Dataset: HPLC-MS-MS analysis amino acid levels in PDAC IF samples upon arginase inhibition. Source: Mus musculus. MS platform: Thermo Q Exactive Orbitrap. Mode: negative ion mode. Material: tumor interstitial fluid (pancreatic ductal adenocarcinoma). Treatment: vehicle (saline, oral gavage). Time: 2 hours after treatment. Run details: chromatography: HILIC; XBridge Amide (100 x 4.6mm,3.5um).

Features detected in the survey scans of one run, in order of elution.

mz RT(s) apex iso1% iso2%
119.0314 110 2.7e4 - -
134.8898 110 2.6e4 - -
60.0197 115 3.2e4 - -
251.9810 117 1.7e4 - -
73.0296 118 4.8e5 - -
156.9975 118 7.4e4 - -
156.9855 118 4.3e4 - -
92.0256 121 1.4e5 - -
106.0410 121 6.5e4 - -
143.0360 121 3.4e4 - -
82.0414 121 2.1e4 - -
120.0567 121 1.9e4 - -
130.0415 121 1.8e4 - -
83.0254 123 4.1e5 - -
288.9089 123 8.6e4 - -
156.9977 123 7.3e4 - -
196.9943 123 2.9e4 - -
114.9207 123 2.5e4 - -
250.9816 124 1.7e5 - -
330.9562 124 1.8e4 - -
237.9525 132 2.2e4 - -
73.0296 133 4.8e5 - -
166.0227 138 2.2e4 - -
232.9248 140 6.4e4 - -
141.0117 140 5.5e4 - -
83.0254 141 3.8e5 - -
105.0193 141 4.8e4 - -
156.9976 144 6.6e4 - -
141.0220 146 5.2e4 - -
118.0412 146 5.1e4 - -
143.0364 146 2.8e4 - -
319.0080 146 2.6e4 - -
140.9717 146 2.5e4 - -
114.9208 146 2.5e4 - -
140.8407 146 2.1e4 - -
83.0254 150 3.8e5 - -
136.8989 150 2.4e4 - -
73.0296 152 4.7e5 - -
175.0014 152 1.1e5 - -
328.9592 152 3.7e4 - -
72.0092 152 1.7e4 - -
286.9120 155 2.1e5 - -
209.9342 155 8.8e4 - -
252.9786 155 7.0e4 - -
96.9697 155 6.6e4 - -
156.9856 155 3.4e4 - -
156.9844 157 4.4e4 - -
119.0306 157 3.0e4 - -
134.8894 157 2.6e4 - -
173.0043 158 3.3e5 - -
156.9977 158 6.6e4 - -
73.0296 160 4.6e5 - -
119.0728 161 2.2e4 - -
114.9207 161 2.1e4 - -
210.9317 163 3.7e5 - -
169.8777 163 7.7e4 - -
141.0115 163 6.2e4 - -
141.0125 163 5.6e4 - -
305.0822 163 4.0e4 25 -
346.8791 163 1.7e4 - -
83.0254 164 4.1e5 - -
165.8374 164 1.4e5 - -
141.0228 164 6.2e4 - -
105.0193 169 5.7e4 - -
119.0312 170 2.4e4 - -
136.8987 170 2.3e4 - -
134.8901 172 2.8e4 - -
141.0245 172 2.5e4 - -
140.9978 172 1.8e4 - -
213.0559 174 4.4e4 - -
211.9313 174 3.3e4 - -
268.7789 174 1.8e4 - -
316.7232 175 2.0e4 - -
174.0038 175 1.9e4 - -
73.0296 177 4.8e5 - -
156.9978 177 7.0e4 - -
65.0164 177 2.7e4 - -
83.0254 178 3.1e5 - -
498.9304 180 5.7e4 - -
134.8907 180 2.9e4 33 -
279.0043 180 2.1e4 - -
241.0305 181 1.5e5 - -
243.0275 181 4.9e4 - -
156.9848 181 4.5e4 - -
391.9780 181 4.2e4 - -
277.0072 181 3.3e4 - -
136.8988 181 2.9e4 - -
143.0360 181 2.8e4 - -
119.0308 181 2.6e4 - -
60.0197 183 3.7e4 - -
489.2779 184 5.8e5 28 5
232.1708 184 4.0e4 - -
161.9358 184 2.0e4 - -
298.9432 186 2.5e5 - -
279.1239 186 3.1e4 - -
339.3273 186 2.5e4 - -
479.3570 186 1.8e4 - -
367.3587 186 1.8e4 - -
459.2943 187 3.0e5 29 -
361.2025 187 2.5e5 22 -
